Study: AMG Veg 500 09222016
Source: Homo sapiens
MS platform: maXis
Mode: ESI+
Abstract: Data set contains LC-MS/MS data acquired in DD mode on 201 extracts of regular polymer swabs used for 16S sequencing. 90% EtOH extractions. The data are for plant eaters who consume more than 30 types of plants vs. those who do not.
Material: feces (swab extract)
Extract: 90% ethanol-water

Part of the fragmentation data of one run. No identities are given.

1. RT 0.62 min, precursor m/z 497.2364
437.2373; 20 / 438.2368; 4 /
495.2413; 100 / 497.2363; 97

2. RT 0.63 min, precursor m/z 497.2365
437.2360; 26 / 438.2380; 5 /
495.2404; 100 / 497.2353; 70

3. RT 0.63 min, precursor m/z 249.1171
95.0302; 4 / 97.1030; 6 /
119.0021; 7 / 126.0485; 5 /
134.0326; 4 / 139.0063; 4 /
139.0505; 11 / 145.0765; 4 /
147.0176; 5 / 148.0563; 4 /
161.0659; 6 / 163.0245; 9 /
165.0664; 6 / 165.9731; 4 /
169.0099; 4 / 174.0700; 3 /
181.0363; 4 / 182.0676; 5 /
189.0413; 7 / 202.0747; 6 /
207.0587; 5 / 221.8928; 5 /
225.0605; 5 / 226.1050; 6 /
226.9548; 9 / 229.9119; 4 /
232.1396; 4 / 249.1165; 100

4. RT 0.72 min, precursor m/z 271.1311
84.9610; 3 / 123.0449; 3 /
145.0163; 4 / 148.0514; 2 /
149.0632; 3 / 153.1237; 2 /
155.0255; 2 / 161.0114; 3 /
161.0657; 10 / 163.0276; 3 /
163.1955; 2 / 174.0726; 3 /
176.0679; 3 / 179.0108; 4 /
190.0461; 3 / 193.0677; 3 /
202.0608; 4 / 207.0560; 7 /
221.1384; 4 / 225.0665; 4 /
233.0141; 2 / 233.0704; 4 /
237.0704; 3 / 246.9188; 3 /
249.1150; 2 / 251.0799; 9 /
266.0881; 3 / 271.1294; 100

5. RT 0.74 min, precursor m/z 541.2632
247.9391; 2 / 287.1504; 2 /
481.2612; 13 / 482.2608; 3 /
539.2668; 79 / 541.2633; 100

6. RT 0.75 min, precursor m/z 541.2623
481.2646; 19 / 482.2690; 2 /
539.1748; 3 / 539.2678; 100 /
541.2640; 85

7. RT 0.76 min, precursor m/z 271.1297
89.0609; 2 / 95.0467; 2 /
119.0009; 2 / 124.9863; 3 /
126.0483; 4 / 130.0908; 3 /
131.0511; 4 / 138.0894; 5 /
145.0155; 10 / 150.9728; 4 /
163.0227; 11 / 171.0298; 3 /
183.0760; 4 / 185.0116; 3 /
189.0405; 6 / 196.0886; 11 /
199.1515; 5 / 207.0513; 5 /
214.9640; 5 / 215.0618; 3 /
223.0585; 3 / 225.0638; 7 /
227.1126; 6 / 228.1183; 4 /
233.0749; 7 / 249.1172; 4 /
251.0766; 10 / 271.1299; 100

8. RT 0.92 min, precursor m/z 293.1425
116.0661; 5 / 119.0002; 10 /
133.0869; 7 / 137.0138; 4 /
148.0584; 5 / 149.0363; 6 /
160.0566; 5 / 161.0601; 4 /
163.0079; 4 / 164.0280; 6 /
170.9442; 5 / 174.0689; 4 /
187.0267; 6 / 189.0379; 6 /
193.1412; 4 / 205.0917; 8 /
207.0555; 14 / 219.9175; 4 /
225.0641; 8 / 227.1015; 5 /
233.0655; 7 / 249.1175; 4 /
251.0790; 30 / 252.0185; 4 /
252.0838; 5 / 275.0760; 4 /
277.0872; 4 / 293.1417; 100

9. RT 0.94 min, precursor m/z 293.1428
95.0583; 5 / 116.9579; 5 /
119.0019; 5 / 122.0593; 5 /
133.0884; 5 / 133.9714; 5 /
144.8839; 5 / 161.0627; 10 /
174.0718; 10 / 181.0350; 11 /
204.0543; 6 / 207.0517; 31 /
208.0542; 5 / 219.0999; 6 /
223.0223; 5 / 225.0587; 5 /
226.0659; 5 / 228.0497; 6 /
233.0714; 26 / 233.1902; 6 /
244.8884; 5 / 249.1136; 5 /
251.0761; 12 / 269.7009; 5 /
271.1302; 8 / 277.0952; 13 /
290.7036; 5 / 293.1426; 100

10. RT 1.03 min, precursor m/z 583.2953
171.1344; 2 / 205.0148; 1 /
235.0979; 1 / 243.1115; 1 /
262.8321; 1 / 287.1379; 1 /
289.1227; 1 / 321.7946; 1 /
326.1335; 1 / 340.8353; 1 /
346.1190; 2 / 425.8374; 1 /
435.1423; 1 / 453.8008; 1 /
481.7496; 2 / 482.2604; 1 /
516.1945; 1 / 522.9633; 1 /
525.2892; 7 / 525.9469; 1 /
526.2865; 3 / 528.9137; 2 /
538.0294; 2 / 574.9557; 1 /
580.5196; 1 / 581.2742; 2 /
581.4998; 1 / 583.2949; 100

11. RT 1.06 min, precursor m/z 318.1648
111.0810; 9 / 133.0562; 7 /
133.0829; 30 / 139.0529; 9 /
162.9882; 6 / 177.1117; 14 /
183.0521; 9 / 235.8904; 7 /
238.9157; 10 / 241.0414; 6 /
241.0748; 8 / 248.8940; 6 /
257.9987; 8 / 265.9023; 10 /
270.1125; 3 / 281.1203; 11 /
296.8448; 5 / 311.9009; 19 /
316.1681; 8 / 316.6619; 9 /
318.1662; 100

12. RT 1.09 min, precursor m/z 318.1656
89.0633; 17 / 114.9455; 5 /
119.0851; 6 / 124.0802; 7 /
131.1348; 5 / 143.8648; 8 /
149.0580; 5 / 177.1099; 6 /
195.0581; 4 / 202.1026; 9 /
209.8886; 5 / 251.0867; 9 /
282.0154; 5 / 284.9164; 5 /
285.8990; 5 / 289.1202; 4 /
293.8849; 4 / 309.1938; 7 /
310.9776; 4 / 316.0358; 9 /
316.1575; 15 / 318.1653; 100

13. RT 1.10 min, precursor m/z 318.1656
80.0543; 3 / 89.0586; 4 /
102.0704; 3 / 129.0504; 4 /
133.0866; 8 / 155.0950; 3 /
157.0212; 2 / 159.1020; 2 /
173.0014; 4 / 177.1139; 7 /
190.8777; 2 / 211.0441; 3 /
212.9724; 3 / 223.9725; 2 /
224.1457; 3 / 239.0201; 3 /
239.1532; 3 / 245.1273; 3 /
247.0288; 4 / 253.0808; 3 /
265.8681; 2 / 282.9178; 3 /
287.8837; 2 / 295.8758; 3 /
310.1237; 2 / 316.1552; 3 /
316.6615; 2 / 318.1634; 100

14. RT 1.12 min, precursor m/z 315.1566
122.9611; 2 / 133.0844; 6 /
134.0930; 4 / 138.1299; 5 /
145.0225; 6 / 161.0593; 3 /
164.0333; 10 / 189.0396; 3 /
196.0825; 2 / 206.1036; 5 /
207.0528; 8 / 208.0581; 4 /
211.0451; 5 / 215.9010; 5 /
219.2098; 6 / 231.0514; 3 /
233.0651; 4 / 240.1082; 10 /
251.0939; 6 / 252.0858; 5 /
256.8816; 3 / 258.0958; 4 /
263.0725; 2 / 264.9051; 3 /
285.8886; 5 / 293.1419; 7 /
315.1535; 100

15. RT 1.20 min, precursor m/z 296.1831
80.0533; 15 / 89.0595; 100 /
90.0646; 9 / 102.0671; 8 /
114.0928; 9 / 124.0805; 10 /
132.9651; 5 / 133.0865; 20 /
134.0896; 4 / 175.0995; 6 /
177.1126; 11 / 201.9378; 6 /
232.0662; 4 / 233.1850; 4 /
235.9675; 5 / 252.9120; 6 /
261.1053; 6 / 268.9201; 5

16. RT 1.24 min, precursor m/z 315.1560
84.9588; 5 / 89.0595; 3 /
111.0766; 4 / 124.0822; 4 /
134.9463; 5 / 139.0493; 7 /
144.0779; 7 / 156.8907; 7 /
161.0321; 4 / 161.0673; 5 /
163.0260; 9 / 168.0806; 5 /
177.1152; 7 / 181.0379; 6 /
188.1042; 6 / 191.0880; 4 /
205.0449; 4 / 205.0945; 4 /
207.0550; 7 / 225.0664; 5 /
233.0655; 7 / 251.0710; 9 /
262.1331; 4 / 272.8906; 4 /
273.0748; 4 / 277.0922; 8 /
303.1053; 5 / 315.1566; 100

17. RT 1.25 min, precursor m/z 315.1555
126.0400; 4 / 133.0828; 4 /
139.0577; 6 / 144.0734; 8 /
145.0165; 4 / 161.0671; 11 /
163.0286; 10 / 177.1123; 6 /
186.0522; 4 / 196.0836; 4 /
205.0773; 7 / 207.0525; 24 /
210.1235; 5 / 218.0943; 3 /
226.9246; 4 / 227.1036; 4 /
232.1277; 4 / 233.0602; 4 /
239.0770; 4 / 248.9042; 4 /
250.0619; 4 / 251.0820; 20 /
275.0560; 3 / 276.1153; 4 /
277.0995; 11 / 279.0948; 4 /
289.8836; 5 / 315.1562; 100

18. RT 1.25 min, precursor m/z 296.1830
80.0541; 69 / 87.0454; 13 /
89.0589; 100 / 90.0627; 19 /
95.0839; 15 / 103.0664; 13 /
111.0717; 12 / 124.0793; 50 /
131.0692; 12 / 133.0630; 9 /
133.0849; 63 / 134.0846; 13 /
135.8697; 10 / 155.0995; 31 /
156.1008; 19 / 178.1158; 11 /
185.0234; 13 / 193.1198; 8 /
216.0213; 11 / 222.1369; 9 /
234.8998; 19 / 238.0737; 11 /
249.1096; 12 / 252.1157; 9 /
260.8985; 16 / 272.0442; 9 /
273.1152; 14 / 275.1229; 8

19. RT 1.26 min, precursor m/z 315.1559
83.0834; 2 / 89.0592; 12 /
119.0008; 2 / 129.0528; 2 /
133.0824; 4 / 138.1291; 3 /
139.0515; 4 / 145.0198; 3 /
161.0153; 2 / 163.0246; 12 /
173.0761; 2 / 175.0916; 2 /
177.1120; 3 / 181.0365; 2 /
189.0460; 2 / 189.1111; 3 /
207.0591; 3 / 221.1462; 2 /
225.0589; 2 / 240.2158; 3 /
251.0781; 9 / 252.0849; 3 /
252.8984; 2 / 277.0916; 7 /
283.1591; 2 / 288.2990; 2 /
293.1461; 3 / 315.1570; 100

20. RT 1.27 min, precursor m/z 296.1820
80.0550; 16 / 81.0573; 9 /
88.0472; 6 / 89.0590; 100 /
90.0615; 12 / 95.0518; 7 /
102.0684; 35 / 107.0642; 5 /
124.0795; 14 / 124.8972; 5 /
130.0823; 5 / 131.0721; 7 /
133.0851; 49 / 142.0949; 9 /
155.0145; 7 / 155.0997; 15 /
164.1097; 6 / 177.1123; 16 /
188.9704; 5 / 195.0894; 7 /
200.0293; 7 / 225.8950; 5 /
237.1094; 5 / 240.1563; 6 /
241.0104; 8 / 250.9314; 6 /
253.0687; 6 / 257.1192; 8

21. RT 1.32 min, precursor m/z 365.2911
85.0640; 4 / 89.0601; 3 /
100.0763; 8 / 136.0085; 3 /
156.1371; 54 / 157.1433; 5 /
182.9960; 3 / 183.1486; 100 /
184.1532; 12 / 185.1303; 3 /
187.1454; 3 / 194.9880; 3 /
203.0638; 3 / 205.1260; 5 /
241.0151; 4 / 243.0925; 2 /
246.1320; 3 / 250.1065; 2 /
251.8770; 2 / 251.9990; 5 /
281.8372; 3 / 306.0301; 2 /
319.0750; 2 / 321.1835; 3 /
341.2282; 3 / 343.8765; 5 /
355.2213; 3 / 363.2559; 3

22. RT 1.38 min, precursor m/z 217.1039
85.9442; 12 / 112.0863; 12 /
113.9656; 13 / 152.9500; 9 /
155.0738; 14 / 166.9802; 9 /
173.1392; 16 / 181.1180; 6 /
217.1048; 100

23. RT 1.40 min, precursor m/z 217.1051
87.0442; 8 / 90.9467; 10 /
113.9682; 10 / 133.9274; 12 /
146.0223; 11 / 147.9788; 11 /
151.9313; 10 / 154.9390; 11 /
157.9635; 6 / 173.0780; 4 /
193.9558; 6 / 197.0296; 6 /
200.1003; 4 / 207.0593; 6 /
213.9167; 8 / 217.1020; 100

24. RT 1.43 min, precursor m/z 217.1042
81.0703; 9 / 96.0434; 4 /
128.9522; 10 / 140.9880; 5 /
158.8985; 8 / 165.1655; 7 /
173.0901; 13 / 213.9531; 5 /
214.1202; 3 / 217.1036; 100

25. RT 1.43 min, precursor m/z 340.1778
89.0580; 4 / 102.0655; 5 /
157.0900; 4 / 163.0294; 10 /
163.1173; 4 / 171.1363; 6 /
194.1147; 5 / 237.0789; 5 /
246.0926; 3 / 264.9080; 6 /
264.9726; 4 / 271.8994; 6 /
278.1106; 5 / 299.0547; 3 /
313.2090; 6 / 316.1650; 5 /
333.0808; 6 / 337.2010; 7 /
340.1780; 100

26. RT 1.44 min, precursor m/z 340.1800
80.0550; 7 / 89.0581; 5 /
111.0697; 5 / 124.0840; 7 /
133.0641; 7 / 133.0906; 6 /
140.1032; 4 / 143.9873; 4 /
151.0704; 3 / 166.0885; 5 /
173.1362; 6 / 193.0636; 3 /
196.1696; 2 / 204.8876; 4 /
222.9935; 4 / 247.8358; 4 /
261.9058; 4 / 265.9458; 4 /
266.1362; 3 / 266.9018; 10 /
275.0799; 5 / 279.0868; 3 /
296.8470; 4 / 327.3712; 6 /
330.2032; 3 / 337.6668; 6 /
338.1704; 26 / 340.1766; 100

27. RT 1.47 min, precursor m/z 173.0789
84.9583; 38 / 102.9695; 10 /
109.1012; 13 / 118.9085; 9 /
125.0647; 18 / 132.0056; 16 /
138.0683; 25 / 138.1350; 5 /
145.0779; 40 / 148.9754; 11 /
150.0144; 33 / 156.1069; 14 /
161.0798; 13 / 167.9534; 12 /
173.0800; 100

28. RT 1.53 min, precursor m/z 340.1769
87.0412; 3 / 89.0583; 8 /
105.0693; 3 / 115.9778; 3 /
127.9992; 4 / 131.9726; 2 /
133.0902; 9 / 142.0893; 3 /
144.0744; 7 / 145.0831; 4 /
166.0915; 5 / 182.9958; 2 /
190.0511; 4 / 194.1138; 2 /
205.9191; 2 / 207.0649; 2 /
241.9137; 2 / 260.8992; 3 /
267.8578; 3 / 284.8545; 2 /
295.7851; 2 / 302.1441; 2 /
310.3810; 4 / 331.2223; 3 /
338.1047; 3 / 338.1735; 11 /
338.3410; 2 / 340.1753; 100

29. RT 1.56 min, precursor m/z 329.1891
89.0602; 100 / 107.0670; 9 /
119.0841; 10 / 133.0818; 38 /
134.0870; 10 / 143.9404; 16 /
144.0744; 37 / 151.9910; 12 /
153.0813; 14 / 177.1149; 31 /
190.1428; 12 / 190.9942; 9 /
197.8918; 15 / 198.0797; 12 /
221.1438; 46 / 239.1434; 7 /
245.8934; 7 / 258.0652; 8 /
263.9008; 28 / 265.9106; 10 /
271.9274; 9 / 281.9144; 11 /
297.1595; 13 / 306.8889; 16 /
308.3840; 8 / 312.8448; 9 /
313.2759; 9 / 327.2027; 10

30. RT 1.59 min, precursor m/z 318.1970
80.0547; 24 / 87.0446; 6 /
89.0595; 100 / 90.0630; 18 /
95.0878; 6 / 102.0663; 16 /
113.0569; 7 / 117.0616; 10 /
124.0817; 28 / 131.0675; 15 /
133.0865; 88 / 134.0920; 6 /
135.0985; 8 / 143.0019; 8 /
146.0973; 12 / 155.0981; 7 /
177.1130; 13 / 183.0336; 6 /
189.8857; 8 / 190.8678; 11 /
236.9835; 6 / 255.2534; 6 /
257.9744; 7 / 262.8880; 10 /
265.8221; 6 / 283.1833; 11 /
293.8938; 9 / 307.1962; 7

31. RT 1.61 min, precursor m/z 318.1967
80.0555; 13 / 89.0590; 100 /
90.0621; 10 / 102.0686; 28 /
124.0852; 25 / 128.0608; 4 /
133.0846; 47 / 134.9743; 6 /
137.1021; 8 / 155.1003; 10 /
159.1174; 5 / 164.1039; 7 /
174.9020; 4 / 177.1106; 15 /
221.1345; 4 / 233.0354; 5 /
239.1556; 5 / 240.8800; 5 /
243.1189; 6 / 258.9083; 8 /
264.9102; 5 / 265.1780; 6 /
272.8704; 7 / 275.9125; 5 /
286.1827; 8 / 293.8989; 6 /
295.8721; 7 / 301.1532; 4

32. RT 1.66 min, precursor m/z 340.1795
83.0869; 1 / 89.0446; 1 /
89.0586; 6 / 102.0663; 1 /
133.0840; 5 / 134.0943; 1 /
155.0984; 2 / 177.1169; 2 /
184.0186; 1 / 189.0979; 1 /
194.0840; 1 / 262.9103; 1 /
272.8523; 1 / 275.8963; 1 /
276.8649; 1 / 279.1577; 1 /
285.1003; 1 / 288.1451; 1 /
288.8900; 1 / 300.8950; 1 /
313.2096; 1 / 321.3051; 1 /
329.6916; 1 / 331.2093; 1 /
338.1752; 5 / 340.1781; 100

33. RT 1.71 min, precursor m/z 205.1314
119.0494; 10 / 136.9578; 12 /
142.9549; 11 / 178.1179; 14 /
182.9297; 9 / 196.1228; 9 /
198.9304; 8 / 201.2010; 5 /
205.1286; 100

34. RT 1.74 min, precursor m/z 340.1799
89.0574; 3 / 90.0651; 2 /
102.0681; 2 / 124.0786; 2 /
125.8674; 1 / 130.0674; 2 /
131.0654; 2 / 135.0828; 2 /
142.0352; 2 / 142.9815; 2 /
144.0789; 2 / 163.0255; 2 /
176.9632; 1 / 177.1120; 4 /
194.9601; 2 / 212.0345; 2 /
222.1349; 2 / 230.1147; 2 /
246.0621; 1 / 261.9188; 1 /
263.1144; 2 / 285.0972; 1 /
292.1715; 2 / 311.1874; 2 /
315.0520; 2 / 332.1790; 2 /
337.6783; 2 / 340.1789; 100

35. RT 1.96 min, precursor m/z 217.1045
134.9396; 8 / 146.9231; 10 /
148.9723; 5 / 151.9418; 6 /
157.0071; 6 / 169.9742; 4 /
189.9236; 9 / 198.1892; 8 /
209.1452; 6 / 217.1033; 100

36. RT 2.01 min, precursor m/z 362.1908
89.0585; 18 / 91.0729; 3 /
120.0460; 2 / 155.0669; 2 /
176.1137; 5 / 198.1453; 4 /
230.0030; 4 / 271.0827; 4 /
281.1183; 3 / 282.8792; 3 /
283.1661; 4 / 286.0554; 3 /
288.0695; 4 / 327.2442; 4 /
327.9264; 5 / 334.8559; 3 /
354.1729; 5 / 359.6876; 7 /
362.1909; 100

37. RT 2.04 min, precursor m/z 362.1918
83.0870; 3 / 89.0587; 19 /
133.0828; 4 / 144.0770; 5 /
159.0473; 2 / 177.1113; 9 /
184.0367; 3 / 186.0910; 4 /
189.0470; 2 / 223.1412; 3 /
225.9159; 3 / 233.0667; 2 /
243.9033; 2 / 252.0923; 3 /
285.8558; 4 / 298.8553; 2 /
322.8986; 2 / 323.8648; 3 /
338.8580; 3 / 341.2234; 3 /
346.8946; 1 / 347.0000; 3 /
347.7482; 2 / 355.2014; 2 /
355.7628; 4 / 360.1833; 12 /
362.1935; 100

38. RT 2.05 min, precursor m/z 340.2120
80.0535; 8 / 89.0593; 100 /
120.0792; 8 / 124.0805; 34 /
133.0849; 63 / 134.9391; 5 /
135.0997; 7 / 140.9794; 6 /
142.0914; 7 / 146.9835; 4 /
148.0772; 7 / 155.0984; 5 /
157.9723; 4 / 177.1139; 4 /
204.8911; 6 / 211.0852; 7 /
245.0577; 3 / 272.0461; 6 /
293.1831; 8 / 333.1734; 6 /
333.8499; 7 / 333.8929; 6

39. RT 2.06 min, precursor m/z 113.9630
108.9579; 32 / 113.9634; 100

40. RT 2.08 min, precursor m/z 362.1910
80.0569; 1 / 89.0597; 15 /
116.9311; 1 / 117.0877; 1 /
124.0786; 1 / 131.0678; 1 /
133.0843; 7 / 141.0506; 1 /
151.0336; 1 / 155.0940; 1 /
163.0617; 1 / 167.0900; 1 /
168.9998; 1 / 177.1145; 1 /
210.1191; 2 / 229.1203; 2 /
251.0821; 1 / 258.8536; 1 /
277.0926; 2 / 283.1779; 2 /
320.9115; 1 / 321.1068; 1 /
337.2064; 1 / 349.7412; 1 /
359.6802; 3 / 360.1913; 1 /
360.2599; 2 / 362.1907; 100

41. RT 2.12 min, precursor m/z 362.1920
80.0539; 1 / 89.0585; 5 /
133.0541; 1 / 133.0872; 3 /
134.0127; 1 / 134.0870; 1 /
137.0076; 1 / 144.0767; 2 /
145.0419; 1 / 166.0924; 1 /
177.1154; 3 / 189.0423; 1 /
196.0487; 1 / 199.0956; 1 /
205.0905; 1 / 207.0501; 2 /
220.1232; 1 / 230.0132; 1 /
240.1132; 1 / 254.1427; 1 /
313.3721; 1 / 337.1214; 1 /
343.1674; 1 / 359.6849; 3 /
360.0756; 1 / 360.1813; 4 /
360.6784; 2 / 362.1899; 100

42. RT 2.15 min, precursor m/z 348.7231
76.0484; 8 / 80.0558; 6 /
81.0675; 7 / 89.0590; 100 /
99.0460; 8 / 102.0673; 14 /
107.0672; 10 / 117.0932; 8 /
118.0615; 9 / 120.0791; 8 /
124.0766; 13 / 133.0854; 57 /
144.0788; 27 / 145.0484; 6 /
146.0930; 7 / 166.0933; 10 /
177.1145; 39 / 178.1158; 5 /
179.1393; 7 / 190.1181; 7 /
199.1228; 9 / 221.1390; 13 /
227.0939; 6 / 239.1501; 13 /
250.1502; 9 / 267.1090; 7 /
306.0527; 7 / 347.1750; 8

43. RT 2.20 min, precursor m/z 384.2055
89.0573; 14 / 102.0660; 3 /
125.0587; 3 / 131.0560; 3 /
133.0831; 9 / 144.0731; 12 /
176.7965; 3 / 177.0014; 3 /
177.1032; 5 / 177.8985; 2 /
209.1422; 3 / 210.1137; 3 /
251.0766; 3 / 263.1231; 3 /
269.0167; 3 / 280.9429; 2 /
283.1754; 2 / 291.8715; 3 /
313.2194; 4 / 336.1703; 3 /
337.0966; 2 / 357.1654; 3 /
369.0168; 3 / 380.1198; 3 /
381.1945; 3 / 381.6977; 4 /
382.1975; 7 / 384.2045; 100

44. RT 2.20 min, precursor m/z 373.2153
80.0533; 12 / 83.0089; 11 /
89.0579; 100 / 102.0687; 9 /
107.0676; 9 / 119.0849; 9 /
131.0717; 17 / 133.0867; 47 /
144.0820; 14 / 148.0460; 9 /
165.1116; 10 / 166.0908; 26 /
177.1106; 29 / 178.1182; 19 /
191.1680; 9 / 210.1151; 14 /
220.1334; 13 / 220.8334; 13 /
262.8928; 9 / 265.0505; 14 /
265.1570; 18 / 277.0979; 10 /
283.1637; 14 / 325.2812; 10 /
331.1906; 10 / 348.1529; 10 /
371.2245; 14 / 371.3627; 9

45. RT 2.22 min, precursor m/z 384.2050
89.0592; 10 / 90.0597; 1 /
91.0582; 1 / 102.0629; 1 /
122.0624; 1 / 133.0865; 8 /
144.0770; 3 / 145.0167; 1 /
151.0412; 1 / 163.0384; 1 /
166.0902; 5 / 168.1111; 1 /
175.0977; 3 / 177.1108; 2 /
188.0981; 2 / 207.0560; 1 /
208.0540; 2 / 211.0455; 1 /
222.0209; 1 / 254.1438; 1 /
283.1755; 3 / 292.1271; 1 /
344.9209; 1 / 363.2488; 1 /
373.2190; 1 / 381.6963; 10 /
382.2066; 3 / 384.2045; 100

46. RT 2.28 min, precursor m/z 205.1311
83.9755; 15 / 95.0878; 9 /
153.9528; 10 / 178.0983; 5 /
178.1198; 45 / 181.9495; 21 /
192.0066; 8 / 196.1349; 7 /
205.1325; 100

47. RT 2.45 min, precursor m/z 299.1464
83.0853; 9 / 105.0466; 10 /
110.1051; 6 / 132.9347; 7 /
145.0633; 9 / 162.0538; 7 /
180.7777; 11 / 181.0798; 8 /
191.0208; 10 / 211.0301; 8 /
224.0471; 9 / 237.0473; 7 /
242.0748; 13 / 253.0323; 10 /
257.2476; 8 / 279.0179; 10 /
285.1943; 8 / 293.1836; 10 /
294.8806; 7 / 296.2975; 5 /
299.1438; 100

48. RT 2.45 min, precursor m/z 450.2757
80.0531; 36 / 87.8788; 10 /
88.9430; 8 / 89.0591; 100 /
90.0607; 9 / 102.0684; 26 /
108.0775; 7 / 124.0818; 10 /
131.0729; 19 / 132.0708; 7 /
133.0873; 95 / 143.0709; 12 /
146.0944; 28 / 147.0962; 8 /
154.1006; 17 / 155.1008; 30 /
164.1034; 17 / 166.0788; 8 /
177.1137; 57 / 183.1079; 8 /
221.1387; 26 / 226.0167; 10 /
239.1476; 8 / 335.0588; 12 /
339.1383; 10 / 446.1596; 8 /
447.7349; 8 / 448.2214; 14

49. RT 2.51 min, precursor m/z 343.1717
84.0821; 5 / 89.0602; 6 /
93.0680; 4 / 109.0622; 4 /
121.0971; 4 / 123.0128; 4 /
130.0737; 5 / 135.0757; 4 /
137.0974; 4 / 143.0667; 4 /
145.0731; 4 / 145.0993; 6 /
155.0870; 4 / 175.1100; 4 /
177.1267; 3 / 179.0811; 5 /
179.1122; 4 / 181.0818; 4 /
181.1268; 5 / 219.1787; 3 /
228.0646; 4 / 237.0836; 5 /
271.1274; 6 / 326.1562; 5 /
341.1478; 17 / 341.1972; 8 /
341.2574; 4 / 343.1725; 100

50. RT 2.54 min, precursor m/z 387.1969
89.0599; 18 / 97.0995; 4 /
102.0660; 10 / 108.0995; 4 /
124.0836; 5 / 133.0831; 10 /
146.0970; 6 / 151.1200; 6 /
159.1009; 4 / 161.0879; 4 /
163.0261; 4 / 177.1187; 6 /
182.1549; 5 / 209.0406; 4 /
211.0849; 3 / 221.0203; 4 /
221.1365; 4 / 241.0965; 5 /
243.1628; 3 / 257.7809; 6 /
269.1239; 5 / 333.1968; 3 /
348.1949; 3 / 350.1768; 4 /
385.2147; 7 / 385.2563; 4 /
385.3469; 4 / 387.1993; 100

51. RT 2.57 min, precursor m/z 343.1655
81.0710; 5 / 119.0832; 5 /
139.0566; 9 / 139.1090; 4 /
142.0987; 9 / 149.0949; 6 /
151.0508; 10 / 167.0681; 6 /
171.0869; 7 / 173.0004; 8 /
196.0727; 8 / 197.1048; 6 /
213.0992; 6 / 223.1104; 7 /
224.9898; 8 / 233.0875; 6 /
234.1703; 5 / 235.9648; 5 /
237.1488; 7 / 240.0259; 5 /
251.1086; 6 / 265.1855; 5 /
277.0573; 6 / 281.1293; 8 /
295.8515; 11 / 341.1589; 32 /
341.2771; 5 / 343.1616; 100
